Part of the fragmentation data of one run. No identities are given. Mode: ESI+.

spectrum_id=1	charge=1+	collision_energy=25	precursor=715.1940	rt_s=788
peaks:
121.0279, int 100
697.1815, int 85
698.1834, int 20
280.9933, int 13
122.8591, int 13
164.0851, int 13
205.9943, int 13
584.0919, int 10
344.6536, int 10
295.9222, int 10
163.8155, int 10
213.8050, int 9
106.1414, int 9
END

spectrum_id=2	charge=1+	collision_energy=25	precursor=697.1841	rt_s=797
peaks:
121.0281, int 100
697.1766, int 51
303.3438, int 18
233.7350, int 16
475.8606, int 16
113.8851, int 16
300.2399, int 15
606.4131, int 15
115.0270, int 15
247.7326, int 15
583.7964, int 14
154.9380, int 14
END

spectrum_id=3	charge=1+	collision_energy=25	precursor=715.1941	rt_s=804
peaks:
121.0280, int 100
697.1829, int 90
698.1749, int 18
594.3572, int 13
287.1524, int 13
542.8696, int 12
576.4059, int 12
168.0078, int 11
131.9964, int 10
END

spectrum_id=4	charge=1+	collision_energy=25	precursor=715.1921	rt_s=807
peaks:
121.0280, int 100
697.1830, int 82
698.1886, int 22
552.7739, int 11
528.0566, int 11
185.0611, int 11
546.8270, int 11
485.0153, int 10
200.7644, int 10
145.0251, int 10
409.7414, int 10
151.8198, int 10
176.9243, int 9
453.3445, int 9
413.6666, int 9
197.9677, int 8
END

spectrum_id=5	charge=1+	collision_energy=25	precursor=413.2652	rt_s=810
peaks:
413.2651, int 100
341.8683, int 9
246.7469, int 9
184.0349, int 9
100.0416, int 9
153.9427, int 9
143.1486, int 8
378.6750, int 8
192.8877, int 8
279.9920, int 8
END

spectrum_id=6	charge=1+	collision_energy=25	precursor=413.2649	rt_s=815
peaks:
413.2642, int 100
230.0732, int 14
101.0574, int 12
283.2297, int 12
175.0320, int 12
270.9948, int 12
END

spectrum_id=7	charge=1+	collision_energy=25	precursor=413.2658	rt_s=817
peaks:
413.2649, int 100
383.4280, int 19
137.1190, int 18
324.1890, int 16
166.9650, int 15
277.7122, int 15
343.2894, int 15
257.0121, int 15
END

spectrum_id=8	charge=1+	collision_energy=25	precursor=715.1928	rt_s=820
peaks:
121.0280, int 100
697.1847, int 77
698.1892, int 12
293.7582, int 12
385.1338, int 12
161.0564, int 11
309.6690, int 11
317.9093, int 11
426.3654, int 10
538.5545, int 10
210.0446, int 10
592.7878, int 9
END

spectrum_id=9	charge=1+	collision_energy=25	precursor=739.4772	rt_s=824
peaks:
119.0852, int 100
320.0253, int 18
564.6063, int 18
151.9590, int 17
303.9615, int 16
590.8939, int 16
169.1028, int 15
237.8001, int 15
196.7895, int 15
252.7542, int 15
342.2926, int 15
END

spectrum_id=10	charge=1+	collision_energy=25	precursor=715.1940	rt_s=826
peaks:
121.0278, int 100
697.1835, int 83
698.1815, int 22
115.0264, int 14
288.9370, int 13
135.1596, int 12
541.0160, int 12
250.1592, int 11
154.8147, int 11
371.8356, int 11
247.2950, int 11
177.9935, int 11
END

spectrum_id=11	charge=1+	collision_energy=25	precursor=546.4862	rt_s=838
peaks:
546.4871, int 100
101.8892, int 10
466.1157, int 10
360.0262, int 9
310.8267, int 9
222.8069, int 8
110.9654, int 8
END

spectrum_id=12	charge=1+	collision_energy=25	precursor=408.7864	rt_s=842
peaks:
255.1794, int 100
205.4209, int 76
227.3077, int 74
123.8313, int 73
123.3994, int 71
185.2791, int 64
397.3652, int 64
125.5647, int 59
END

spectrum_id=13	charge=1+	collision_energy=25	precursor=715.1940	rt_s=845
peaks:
697.1836, int 100
121.0281, int 90
523.7988, int 15
698.7094, int 14
384.9067, int 14
567.7823, int 14
588.1637, int 13
427.6623, int 13
475.1589, int 13
657.7606, int 13
612.2309, int 12
137.1651, int 12
104.0442, int 11
318.3106, int 11
109.0951, int 10
END

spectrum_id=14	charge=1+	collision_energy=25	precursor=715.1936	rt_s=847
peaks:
697.1819, int 100
121.0278, int 84
698.1884, int 15
585.8873, int 12
673.7144, int 11
706.1039, int 11
244.9620, int 11
252.0981, int 11
264.3259, int 10
143.0020, int 9
END

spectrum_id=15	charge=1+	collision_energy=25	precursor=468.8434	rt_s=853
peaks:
123.3139, int 100
111.4616, int 99
119.3005, int 98
144.7753, int 98
202.0496, int 98
148.7221, int 94
140.0472, int 93
121.6422, int 93
275.5865, int 93
120.6489, int 90
301.6634, int 90
213.1794, int 78
END

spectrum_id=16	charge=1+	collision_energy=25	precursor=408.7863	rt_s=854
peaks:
354.1073, int 100
342.4522, int 89
164.6772, int 86
100.2143, int 86
179.5376, int 82
199.0443, int 80
101.7107, int 79
END

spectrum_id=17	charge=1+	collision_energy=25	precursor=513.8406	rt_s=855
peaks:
378.8488, int 100
299.1510, int 97
174.7916, int 96
355.9814, int 89
223.7874, int 84
455.3573, int 84
380.1252, int 83
359.2046, int 82
END

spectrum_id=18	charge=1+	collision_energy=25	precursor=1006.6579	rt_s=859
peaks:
671.3761, int 100
471.2325, int 99
252.7991, int 88
400.1100, int 85
736.1641, int 76
END

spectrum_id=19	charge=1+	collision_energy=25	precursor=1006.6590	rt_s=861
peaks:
709.3129, int 100
653.2472, int 65
369.2436, int 64
527.2925, int 64
852.7050, int 53
123.9019, int 52
279.9567, int 49
895.6230, int 48
265.1717, int 47
359.3839, int 47
615.0565, int 46
176.2121, int 46
602.5915, int 45
848.7128, int 45
123.9359, int 43
480.3823, int 42
235.9898, int 39
END

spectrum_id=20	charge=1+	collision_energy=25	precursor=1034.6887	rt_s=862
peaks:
104.0660, int 100
993.9076, int 99
828.6979, int 97
257.7646, int 90
544.4786, int 87
449.9663, int 86
649.0444, int 86
568.4759, int 81
277.7182, int 79
END

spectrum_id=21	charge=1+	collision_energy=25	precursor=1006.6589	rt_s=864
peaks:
653.2657, int 100
259.1156, int 82
271.9603, int 78
443.4878, int 76
469.8633, int 73
226.1568, int 71
560.3293, int 68
600.6501, int 64
177.9101, int 63
859.1069, int 62
END

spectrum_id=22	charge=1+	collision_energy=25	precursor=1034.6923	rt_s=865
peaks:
1034.7076, int 100
535.8142, int 74
142.8313, int 67
264.0893, int 65
219.9423, int 65
743.8201, int 63
154.0373, int 62
END

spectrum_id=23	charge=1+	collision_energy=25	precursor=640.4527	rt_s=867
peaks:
640.4529, int 100
621.1526, int 12
622.8197, int 7
627.5893, int 6
602.4265, int 6
290.2650, int 6
450.1514, int 6
271.2587, int 6
179.8864, int 6
296.3629, int 6
END

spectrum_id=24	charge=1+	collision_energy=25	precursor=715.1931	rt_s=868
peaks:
121.0279, int 100
697.1838, int 83
698.1821, int 20
480.8008, int 14
497.0028, int 13
584.9781, int 13
355.8590, int 12
321.8789, int 12
215.8858, int 11
243.9803, int 11
274.7356, int 11
148.0311, int 11
171.9553, int 11
END

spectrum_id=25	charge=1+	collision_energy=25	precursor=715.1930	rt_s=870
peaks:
697.1835, int 100
121.0278, int 92
571.9280, int 17
698.2161, int 15
602.2297, int 15
644.9268, int 14
327.6823, int 14
236.2280, int 13
597.4080, int 13
137.0221, int 12
443.7721, int 12
END

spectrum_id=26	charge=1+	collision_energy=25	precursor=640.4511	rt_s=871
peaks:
640.4529, int 100
502.8096, int 13
117.1255, int 13
144.0713, int 12
197.1977, int 11
108.9855, int 10
435.4486, int 10
102.9242, int 10
END

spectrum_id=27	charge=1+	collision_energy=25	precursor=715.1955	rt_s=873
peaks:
121.0280, int 100
697.1849, int 84
698.1878, int 19
387.9269, int 13
217.1426, int 13
521.5710, int 13
155.0432, int 12
661.1041, int 12
364.1951, int 11
111.0289, int 11
261.2167, int 11
498.5786, int 10
END

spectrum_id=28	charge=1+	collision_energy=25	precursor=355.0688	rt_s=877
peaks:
355.0692, int 100
114.9022, int 20
204.8819, int 17
139.1806, int 17
105.9962, int 16
146.0093, int 16
144.1537, int 15
END

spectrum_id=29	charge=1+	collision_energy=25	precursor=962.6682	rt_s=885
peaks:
962.6660, int 100
425.8607, int 23
724.4351, int 21
290.1008, int 20
188.0745, int 20
760.0463, int 20
848.5543, int 19
665.0479, int 19
823.4930, int 19
106.9944, int 18
904.1140, int 18
482.3378, int 18
298.7639, int 17
154.0179, int 17
671.5820, int 17
679.6746, int 17
631.4932, int 15
END

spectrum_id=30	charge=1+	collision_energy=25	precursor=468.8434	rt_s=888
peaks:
312.0131, int 100
108.1201, int 93
360.6787, int 90
239.9803, int 86
144.1246, int 80
282.8005, int 77
END

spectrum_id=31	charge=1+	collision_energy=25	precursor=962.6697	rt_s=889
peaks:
962.6669, int 100
473.0266, int 7
630.5616, int 7
413.0813, int 6
321.0877, int 6
639.2586, int 6
732.9370, int 6
232.7418, int 6
336.1675, int 5
571.9581, int 5
218.2580, int 5
END

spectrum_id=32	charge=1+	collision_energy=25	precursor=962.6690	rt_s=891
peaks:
962.6662, int 100
106.9627, int 11
615.9249, int 10
788.2028, int 10
743.1721, int 9
447.8914, int 9
471.7580, int 9
426.8393, int 8
278.8990, int 8
703.0803, int 8
330.6993, int 8
625.2763, int 8
END

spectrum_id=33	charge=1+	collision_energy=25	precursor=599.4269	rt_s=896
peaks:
599.4284, int 100
320.8531, int 11
170.0947, int 11
256.0999, int 10
301.2933, int 10
116.9661, int 10
125.1372, int 9
END

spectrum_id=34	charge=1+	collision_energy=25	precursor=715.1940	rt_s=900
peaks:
697.1837, int 100
121.0281, int 71
698.1810, int 16
266.8797, int 13
119.0872, int 12
466.7924, int 12
431.2141, int 11
587.6253, int 11
293.3290, int 11
213.1426, int 11
688.1642, int 10
END

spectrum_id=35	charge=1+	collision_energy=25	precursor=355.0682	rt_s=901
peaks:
355.0687, int 100
345.0633, int 19
133.1035, int 15
303.0208, int 12
136.0527, int 10
125.8490, int 10
306.8006, int 10
262.7610, int 9
216.8141, int 9
END

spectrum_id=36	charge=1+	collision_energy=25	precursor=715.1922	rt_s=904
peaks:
697.1828, int 100
121.0279, int 79
698.1847, int 25
464.2498, int 13
358.2985, int 13
273.9087, int 13
188.2088, int 13
647.6285, int 12
272.2603, int 12
543.2518, int 12
243.8587, int 11
170.9170, int 11
233.9875, int 10
END

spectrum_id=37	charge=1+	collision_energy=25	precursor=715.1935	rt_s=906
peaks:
121.0279, int 100
697.1827, int 89
698.1871, int 20
409.1003, int 13
156.9339, int 12
422.4646, int 12
315.0270, int 11
179.8375, int 11
415.2249, int 11
241.9227, int 11
334.8190, int 11
313.1693, int 11
240.0582, int 10
573.9735, int 10
END

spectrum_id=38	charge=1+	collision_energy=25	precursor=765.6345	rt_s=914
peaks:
765.6296, int 100
116.1066, int 22
164.9733, int 9
286.8582, int 8
693.0573, int 8
572.9219, int 8
640.4118, int 8
303.2795, int 7
111.9329, int 7
END

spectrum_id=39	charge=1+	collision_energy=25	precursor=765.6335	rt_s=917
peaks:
765.6315, int 100
116.1063, int 41
368.3511, int 21
557.2581, int 15
181.8689, int 15
509.2343, int 14
146.0510, int 14
447.2589, int 13
599.6589, int 13
END

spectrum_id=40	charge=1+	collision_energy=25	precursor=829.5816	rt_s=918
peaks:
829.5795, int 100
676.7236, int 99
299.2129, int 72
473.7265, int 68
526.4455, int 66
480.2711, int 60
263.9166, int 56
END

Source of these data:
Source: Hevea confusa
MS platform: Thermo LTQ XL
Sample: method: positive mode, reversed phase C18; material: latex; species: H. confusa; sample source: Latex; chromatography: Reversed phase; CERI L-column3 C18 Metal-Free column (100 x 2mm, 2µm)
Title: Comprehensive lipidomic analysis of six Hevea species and varieties related to latex biosynthesis
